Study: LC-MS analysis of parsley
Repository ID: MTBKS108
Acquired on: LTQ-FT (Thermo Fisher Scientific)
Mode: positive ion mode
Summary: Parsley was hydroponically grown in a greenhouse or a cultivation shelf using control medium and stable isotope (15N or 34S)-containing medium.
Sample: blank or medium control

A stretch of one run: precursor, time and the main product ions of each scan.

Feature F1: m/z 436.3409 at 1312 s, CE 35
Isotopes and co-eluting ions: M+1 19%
mass/charge	int
149.0397	22
199.1919	20
227.1788	11
279.0118	51
299.2599	11
334.0595	14
376.6866	22
391.2693	999
394.9178	67
395.8066	19
400.4322	14
407.7967	18
412.8000	28
417.3141	22
418.1307	93
418.9846	32
421.0689	21
422.6731	42
428.0539	15

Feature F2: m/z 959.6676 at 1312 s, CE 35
mass/charge	int
895.8964	172
924.3593	674
930.9981	999
941.4522	200

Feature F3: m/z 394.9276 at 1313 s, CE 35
mass/charge	int
179.0072	78
250.2228	152
253.3098	77
282.2687	149
283.0603	278
293.0589	79
308.3570	198
325.1000	102
333.8721	65
339.0234	457
340.8373	70
349.4226	358
353.9886	999
359.6626	85
367.3985	300
371.7596	418
374.3306	203
377.0738	399
379.2954	157
380.2520	143
380.9738	74
386.2355	303

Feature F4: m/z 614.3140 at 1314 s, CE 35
mass/charge	int
288.1577	389
409.9688	110
479.9492	74
509.1321	203
526.1711	116
550.4201	86
552.4644	229
560.7808	277
569.3538	248
577.1657	93
579.1467	312
585.1344	122
595.7748	999
596.4830	122
597.2213	280

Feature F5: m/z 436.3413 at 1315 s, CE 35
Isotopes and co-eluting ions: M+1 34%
mass/charge	int
149.1143	19
165.0520	15
166.8879	15
279.0700	22
284.9763	19
338.2155	12
391.0119	999
395.2160	25
398.3437	11
408.1067	20
416.0053	21
417.0770	22
417.9561	95

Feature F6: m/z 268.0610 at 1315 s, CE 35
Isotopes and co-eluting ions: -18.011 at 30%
mass/charge	int
126.0155	12
162.0903	30
173.0744	11
175.9085	19
184.2275	13
195.9307	60
212.1142	999
223.9193	15
225.2522	78
226.8584	148
240.0369	19
245.2211	27
249.0115	45
250.0279	176
252.2394	44
253.0621	14

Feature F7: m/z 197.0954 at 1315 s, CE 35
mass/charge	int
104.9354	999
118.9433	363
141.1482	21
161.1768	10
179.0870	55

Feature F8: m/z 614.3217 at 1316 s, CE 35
mass/charge	int
488.8104	30
494.0733	80
559.0171	48
569.1880	166
572.8278	130
576.9890	182
579.2742	58
581.7889	178
586.6803	108
594.5283	191
595.2783	810
596.3454	999
597.0458	106

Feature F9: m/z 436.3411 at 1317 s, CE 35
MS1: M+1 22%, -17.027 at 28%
mass/charge	int
260.9177	30
278.8924	21
295.1736	14
352.2235	11
391.0160	999
392.9604	25
395.0697	72
400.9370	11
418.1102	97
418.7878	24
426.3656	14

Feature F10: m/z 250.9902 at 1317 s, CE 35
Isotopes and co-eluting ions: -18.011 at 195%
mass/charge	int
136.0294	72
137.1652	71
138.1063	38
155.1581	42
172.9095	40
174.1199	106
174.9567	189
180.1949	49
181.2008	71
191.0228	36
193.1792	42
205.1562	53
207.2215	63
208.9796	388
210.0217	462
222.9190	133
226.8106	140
227.9581	75
232.9380	999
233.9850	70
235.0249	208
236.0972	47

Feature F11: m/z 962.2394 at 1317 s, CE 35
mass/charge	int
835.2770	138
900.1156	658
926.5233	999
944.2368	732
953.5015	331
954.1934	113

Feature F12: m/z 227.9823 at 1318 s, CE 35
mass/charge	int
99.0512	19
113.0021	16
124.0321	27
126.9857	11
139.0974	26
142.0573	14
145.0746	10
146.0528	17
149.0049	16
171.0326	25
176.9327	10
186.1786	46
186.8636	999
198.9839	22
199.8184	30
207.9749	21
210.0341	209
210.9547	16
212.0796	21

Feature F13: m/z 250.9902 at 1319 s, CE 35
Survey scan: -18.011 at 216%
mass/charge	int
99.0157	25
116.9001	37
135.9819	154
137.0927	44
145.1051	31
150.9660	35
173.0913	41
174.0898	55
174.8806	158
180.0806	146
181.1696	59
191.0760	80
195.0177	28
204.9919	68
208.9795	260
210.0720	510
223.1557	48
226.9576	80
227.9004	117
232.0862	115
233.1082	999
234.9341	215

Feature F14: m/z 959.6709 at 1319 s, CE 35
mass/charge	int
844.2920	144
894.9318	105
904.7311	59
906.4489	104
923.7040	999

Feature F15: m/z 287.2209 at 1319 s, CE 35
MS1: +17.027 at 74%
mass/charge	int
147.0867	87
157.0450	119
159.1259	64
163.0421	62
174.1594	62
187.1721	74
213.1669	67
222.9875	198
224.9660	219
226.9100	213
228.2463	86
241.1399	102
243.2512	97
245.0458	161
245.9438	512
247.2163	65
259.3008	217
263.7166	124
269.0732	999
270.1403	99
270.9825	270
272.8568	90

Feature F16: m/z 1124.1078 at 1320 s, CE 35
mass/charge	int
665.8464	756
779.3518	379
781.1646	80
890.3848	169
892.0865	519
991.0762	274
992.5082	999
1116.2371	163

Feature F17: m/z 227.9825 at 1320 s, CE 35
mass/charge	int
156.1976	22
168.0602	15
170.0903	41
186.9514	999
190.0638	18
193.0400	11
209.1997	50
210.1232	152
211.8753	15

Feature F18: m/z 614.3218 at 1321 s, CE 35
mass/charge	int
358.3876	207
359.2577	744
521.3691	126
525.2660	324
558.7643	272
572.9590	436
578.1925	463
585.7108	341
590.6266	154
591.7730	999
596.0600	799
599.9541	591

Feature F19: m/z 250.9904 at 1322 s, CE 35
mass/charge	int
98.9674	42
107.0881	20
117.0097	56
129.0619	28
136.0313	156
137.0369	37
149.1243	26
150.8433	46
167.0490	39
174.8553	244
180.1526	59
181.0778	85
191.1926	41
193.0165	44
204.9983	68
208.1036	38
209.0116	329
210.0157	414
223.0024	54
232.1559	94
233.0689	999
235.1268	195

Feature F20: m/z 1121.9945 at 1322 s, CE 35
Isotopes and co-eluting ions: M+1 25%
mass/charge	int
322.0426	37
350.0154	17
533.7617	33
554.1635	40
585.1243	15
646.2101	16
678.1162	32
758.1096	42
766.2219	59
767.2584	92
778.1105	171
789.9947	52
790.9767	17
878.1722	473
879.1212	242
890.0857	383
890.9299	55
969.8983	41
971.0399	34
990.2070	999
991.3524	190
1008.5742	21

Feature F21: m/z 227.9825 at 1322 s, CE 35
mass/charge	int
186.8566	999
200.1177	26
210.0175	134
210.8331	14
212.0537	49

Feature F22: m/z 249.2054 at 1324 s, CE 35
mass/charge	int
100.9743	121
114.9846	319
116.9212	200
132.9425	57
137.1371	20
144.1393	54
163.0318	31
169.1759	24
172.9498	999
175.0858	128
178.9863	21
187.1741	51
191.0542	51
193.0757	141
203.1098	116
205.0500	48
205.9312	24
207.1411	28
208.0648	50
213.1325	30
221.2311	48
231.0374	436

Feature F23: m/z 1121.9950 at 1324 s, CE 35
mass/charge	int
454.1719	80
555.3691	21
646.3092	101
666.2154	40
666.8223	60
679.1906	20
766.2817	28
778.2419	241
779.3065	37
790.1995	31
791.0544	22
858.3346	40
870.1200	20
878.2896	395
879.1722	105
890.1047	432
891.1383	85
970.3683	26
990.2097	999
991.1375	217
1063.5714	32
1094.5754	33

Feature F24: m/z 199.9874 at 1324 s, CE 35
mass/charge	int
82.0039	20
82.9927	13
83.9906	27
84.9197	15
92.9538	20
94.0935	14
95.0755	13
98.0456	20
99.8604	12
107.0080	17
111.1304	55
112.0878	34
158.9578	999
164.1024	12
171.1518	10
172.0980	15
182.0330	81
184.7803	10

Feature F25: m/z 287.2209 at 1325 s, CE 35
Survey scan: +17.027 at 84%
mass/charge	int
124.9396	71
147.0493	49
163.1553	92
171.1359	95
177.2280	131
185.2250	95
186.8117	68
188.9858	85
203.1388	108
208.9991	50
222.9770	100
225.0461	200
231.2200	54
241.2642	57
243.1924	63
245.9561	357
248.8633	50
258.3209	73
269.1239	999
270.2546	63
271.0556	237
272.9815	91

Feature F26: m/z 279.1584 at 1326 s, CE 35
mass/charge	int
148.9821	325
166.9809	82
201.0504	10
204.2545	146
204.9964	999
221.1362	22
237.2381	25
237.8726	161
251.1469	20
260.9044	92

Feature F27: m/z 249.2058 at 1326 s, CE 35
mass/charge	int
96.9810	20
100.9892	116
109.1400	25
115.0361	308
116.9185	84
134.9712	20
159.1852	25
160.8989	78
173.1336	999
174.9643	89
177.1570	42
187.1564	22
189.1656	37
191.0314	51
193.0944	101
203.0371	57
205.0360	31
209.0052	35
221.0565	144
222.0498	46
226.9827	34
230.9238	520

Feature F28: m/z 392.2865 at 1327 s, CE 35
mass/charge	int
114.0851	35
121.0525	142
148.9381	999
150.0296	427
166.9998	255
227.0137	42
248.0593	46
279.0045	173
279.9414	250
303.0700	55
321.0809	68
336.2276	62
340.1166	101
345.9693	223
347.0618	53
351.0050	186
356.7857	87
362.8916	108
364.7348	43
374.1417	407
375.2259	197
378.0564	135

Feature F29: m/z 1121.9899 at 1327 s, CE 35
mass/charge	int
475.1079	27
546.0499	22
555.0967	27
583.1255	17
626.0623	42
666.2812	65
667.4000	34
677.8710	26
678.6801	21
766.3433	61
776.2460	19
778.0758	71
790.4555	53
856.3860	19
858.1051	81
870.0392	60
878.1814	245
890.0778	233
891.1726	86
970.3383	24
990.1539	999
991.2191	126

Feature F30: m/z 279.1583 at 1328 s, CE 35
mass/charge	int
148.9467	288
166.9953	55
195.1324	11
201.2068	16
204.8947	999
218.9339	17
236.2098	20
237.7866	206
260.9938	106
263.7806	11

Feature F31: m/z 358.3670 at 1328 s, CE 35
mass/charge	int
313.2186	11
316.7419	48
340.3724	999
343.1170	11
344.1211	17

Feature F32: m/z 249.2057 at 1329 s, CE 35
mass/charge	int
114.9238	359
116.9528	87
122.9560	20
132.9436	22
144.1335	19
153.0297	13
163.1179	18
164.9727	25
173.0276	999
175.0044	68
187.1754	26
189.1644	21
193.1233	27
203.1356	57
204.9896	62
207.0832	57
208.0607	90
208.8949	35
212.9501	19
221.1800	53
225.9370	12
231.2432	173

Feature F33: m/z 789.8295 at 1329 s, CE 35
mass/charge	int
654.8178	677
663.9118	488
692.3862	530
706.0859	405
719.7325	461
747.0114	685
748.4835	999
754.6752	790
771.9398	363
772.6700	281

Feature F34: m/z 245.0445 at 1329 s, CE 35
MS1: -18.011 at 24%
mass/charge	int
119.0461	137
133.1348	345
154.0997	419
163.0981	215
168.9733	152
170.9404	118
183.0177	209
185.2261	181
189.1441	167
199.2320	496
201.0314	322
202.9046	710
203.9193	999
207.8289	217
209.1077	182
213.0540	127
215.0063	390
216.9971	719
229.1810	650
230.2451	434
231.0159	133
233.8637	291

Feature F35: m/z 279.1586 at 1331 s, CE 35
mass/charge	int
148.9424	296
167.0512	118
201.2399	17
204.7986	999
223.0751	17
233.0091	17
237.9264	196
250.9224	23
261.0106	84

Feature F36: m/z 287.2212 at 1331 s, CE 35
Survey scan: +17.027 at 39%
mass/charge	int
123.1106	65
147.0360	232
161.1204	80
177.1206	126
187.0764	127
199.1656	142
217.2036	106
223.1359	75
225.0546	277
227.0587	151
231.2357	100
244.1440	61
245.2120	173
246.0073	317
246.8826	70
249.0699	120
259.3275	282
269.2538	999
270.0849	132
271.0309	132
273.0040	103
277.8484	86

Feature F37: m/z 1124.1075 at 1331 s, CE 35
mass/charge	int
669.3469	553
757.2568	111
791.0831	224
880.7292	327
891.0225	813
892.1289	560
992.2568	885
1040.4275	999
1051.6155	575

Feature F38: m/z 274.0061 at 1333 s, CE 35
mass/charge	int
96.9928	39
113.9626	46
138.0826	92
153.8846	85
158.9734	73
164.7923	69
179.1591	72
203.1670	207
204.1685	49
215.2150	170
217.2279	157
230.9910	38
232.8624	999
237.2936	118
241.7612	78
245.0745	85
246.1780	105
250.9448	244
255.1636	569
256.0289	828
256.8080	110
258.1048	111

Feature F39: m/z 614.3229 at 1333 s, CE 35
mass/charge	int
240.0687	209
250.0234	257
307.1226	460
358.0259	421
425.7369	390
430.9778	454
459.8551	120
554.8726	174
558.5824	378
568.1686	323
569.3453	66
573.3754	140
577.6808	450
580.2343	53
586.1420	73
587.4456	127
588.6861	334
595.7269	999
597.6735	589

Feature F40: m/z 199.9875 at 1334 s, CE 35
mass/charge	int
69.0684	24
80.9838	17
81.8736	24
83.0271	14
83.9963	18
86.0662	12
93.0887	13
96.1310	21
97.1323	36
98.0178	31
106.1241	10
107.9554	22
111.0877	46
112.0118	25
122.1016	26
158.9577	999
176.9193	19
181.0157	10
182.0279	64
184.8095	17

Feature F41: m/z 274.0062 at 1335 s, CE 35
mass/charge	int
97.0356	25
105.0022	27
106.0336	63
139.8472	45
146.8829	22
149.0946	52
151.1230	50
158.9806	21
161.2054	57
163.2097	114
175.1299	38
185.1406	39
199.0509	93
217.0869	183
231.8480	139
232.9448	999
243.9798	21
250.9382	157
255.2957	632
256.0908	625
257.2441	60
259.2974	54

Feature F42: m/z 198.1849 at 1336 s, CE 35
mass/charge	int
69.0618	439
72.0577	205
79.0410	209
81.0416	494
83.0219	945
86.0346	162
93.0637	311
94.9927	403
97.0677	999
100.0163	271
104.9144	521
105.9879	366
106.9888	485
111.0587	336
114.0752	274
120.0600	142
120.9943	529
125.0781	163
128.1403	297
157.0909	204
163.0600	128
180.0828	336

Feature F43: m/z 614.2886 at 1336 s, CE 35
mass/charge	int
551.8204	576
552.9988	230
566.8614	136
568.0288	481
572.6251	999
577.5933	503
583.4624	319
587.6414	673
596.0289	676
596.9912	715
597.7089	258
610.3105	726

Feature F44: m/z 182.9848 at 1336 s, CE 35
mass/charge	int
141.8413	999
164.9368	29

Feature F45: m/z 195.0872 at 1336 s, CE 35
mass/charge	int
89.0397	48
110.0798	44
124.0653	16
133.0083	32
134.9092	17
138.0042	999
139.0242	21
149.1568	15
151.0952	50
152.1965	13
153.0404	25
153.9610	11
163.0524	32
167.1174	38
176.8807	621
178.9049	11

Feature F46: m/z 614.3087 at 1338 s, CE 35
mass/charge	int
269.1003	143
312.2364	148
443.4332	170
468.1376	37
502.9153	152
508.7761	202
517.7341	216
542.7874	95
567.7839	429
568.4142	251
572.5326	212
576.2481	84
587.1463	259
592.2707	665
595.1581	254
596.0120	999
596.9498	280
598.5381	52

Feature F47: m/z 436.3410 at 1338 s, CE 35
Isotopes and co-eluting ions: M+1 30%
mass/charge	int
149.0018	83
167.1619	11
284.9497	12
390.4454	179
391.1596	999
394.8608	37
399.8920	16
401.0471	14
412.8213	23
417.7781	183
419.1489	112
420.1154	21
421.0194	17
423.2508	32

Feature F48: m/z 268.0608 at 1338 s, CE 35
mass/charge	int
120.0285	30
121.1290	11
206.1731	13
212.1530	999
222.0183	15
223.1409	43
224.1357	27
226.2636	22
227.0658	146
231.1525	12
240.1262	32
250.1946	115
252.2019	117

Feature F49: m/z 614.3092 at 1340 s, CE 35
mass/charge	int
203.1281	488
287.7798	422
469.2543	672
475.7395	101
488.7458	360
512.3538	135
561.1096	141
568.1548	271
571.5566	373
572.7811	434
575.4323	404
579.1026	643
583.6005	314
585.6661	211
586.7840	73
595.6437	999
596.7520	398
599.0143	406
599.8257	297
605.5354	468

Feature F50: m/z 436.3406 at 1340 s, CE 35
mass/charge	int
149.0181	16
278.9128	50
301.0191	11
360.9972	12
391.0356	999
395.2547	13
416.2027	10
417.9104	60
419.2278	42
426.9237	23

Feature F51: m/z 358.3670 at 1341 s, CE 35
mass/charge	int
102.0246	52
106.0272	96
190.0776	21
225.9672	36
228.1644	23
231.1649	28
233.1385	30
237.2327	27
242.1915	37
250.9617	39
270.9589	15
295.3095	76
309.9272	22
312.2376	139
316.9523	145
317.8011	47
329.8887	115
334.9484	47
338.0874	31
339.9059	999
343.0182	86
347.6667	24

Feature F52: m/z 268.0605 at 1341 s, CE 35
mass/charge	int
111.0334	13
120.0639	27
148.9867	21
154.1585	19
176.0634	14
184.0500	14
198.1439	11
200.2091	11
212.1018	999
224.1220	76
225.1769	43
226.9011	190
232.1014	15
240.1972	36
250.1352	227
251.0446	11
252.1763	41

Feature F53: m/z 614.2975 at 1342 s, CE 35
mass/charge	int
227.2249	275
281.3030	124
292.2056	240
308.3051	229
486.0511	207
502.2299	305
511.9359	282
517.9902	77
542.0810	302
552.2900	168
558.6693	511
567.6505	201
569.2991	77
573.8738	129
577.7578	90
590.8790	116
594.8775	96
596.5136	999
599.2782	451
604.9485	667

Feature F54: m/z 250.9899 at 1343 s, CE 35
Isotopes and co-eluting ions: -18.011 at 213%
mass/charge	int
100.0580	16
104.8690	23
117.1190	60
136.0851	177
137.1765	77
175.0158	188
180.1310	99
181.0177	46
188.9915	21
191.0120	53
193.1732	39
205.1542	79
209.0282	344
210.0301	358
212.1102	25
223.0805	54
227.2293	131
227.9902	79
233.0426	999
234.0712	57
234.9415	225
236.2114	16

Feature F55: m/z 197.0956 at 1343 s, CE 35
mass/charge	int
104.9434	999
119.0467	362
141.1144	11
153.1497	12
155.9389	24
169.0825	11
178.9788	58

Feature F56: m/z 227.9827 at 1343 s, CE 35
mass/charge	int
80.9442	11
121.0462	23
166.0076	17
172.0458	11
184.0934	19
184.9316	19
186.9652	999
193.2470	14
206.1222	18
209.0510	17
209.9852	137
212.0247	17

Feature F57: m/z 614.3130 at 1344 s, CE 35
mass/charge	int
357.1993	359
505.9230	311
540.0942	311
542.1623	340
543.1235	153
557.8070	226
568.6746	118
570.6986	322
572.8679	985
577.9177	277
586.1249	250
587.7383	312
596.1155	978
597.0534	957
601.9712	394
604.8181	999
606.7827	370
611.7383	298

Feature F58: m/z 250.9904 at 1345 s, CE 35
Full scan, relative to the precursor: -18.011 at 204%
mass/charge	int
136.1080	80
137.0557	60
151.0939	49
173.1591	64
175.0740	77
180.0544	85
181.1867	34
190.8597	25
194.0216	24
205.1720	63
207.1541	30
208.9813	381
209.9444	262
219.0440	26
223.0812	109
226.8553	122
227.9116	137
232.9281	999
233.9348	68
234.9382	159
235.7670	41
242.0083	34

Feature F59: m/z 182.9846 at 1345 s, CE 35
mass/charge	int
141.8653	999
159.8516	20
164.9672	23

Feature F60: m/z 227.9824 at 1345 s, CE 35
mass/charge	int
84.9884	24
94.9882	29
102.0392	15
120.0613	12
129.0062	11
144.0783	14
145.0333	12
147.9333	17
158.1521	11
185.1876	10
186.0007	13
186.9543	999
191.1915	13
195.9625	15
209.0435	11
209.9816	159
212.0832	40

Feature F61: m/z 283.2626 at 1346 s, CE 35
mass/charge	int
92.9745	44
95.0674	81
107.1480	43
109.1410	53
123.1555	38
133.0372	68
135.0777	100
151.0461	37
163.1875	106
177.0227	74
195.2210	47
199.2448	54
223.2484	47
237.1525	154
239.2788	67
241.1030	214
242.0082	60
247.2293	399
254.8848	41
265.0549	999
267.0341	118
271.3044	49

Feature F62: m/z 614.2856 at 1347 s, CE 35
mass/charge	int
293.0183	74
420.0462	68
483.1241	143
490.0316	56
496.1129	294
515.9564	114
525.2603	356
537.0599	68
572.1347	230
592.7733	312
595.9326	999
596.6226	514
597.5637	190
599.2686	97

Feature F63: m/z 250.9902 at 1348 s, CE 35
mass/charge	int
99.0153	63
107.0484	29
117.0440	54
133.0829	27
136.0857	166
136.9921	57
180.0733	71
181.2177	132
193.2176	57
195.1745	32
204.8389	109
209.0735	312
210.0975	564
222.2804	32
222.9750	109
227.1261	56
227.8481	146
232.0007	42
232.9983	999
233.9460	49
235.0132	191
250.9878	91
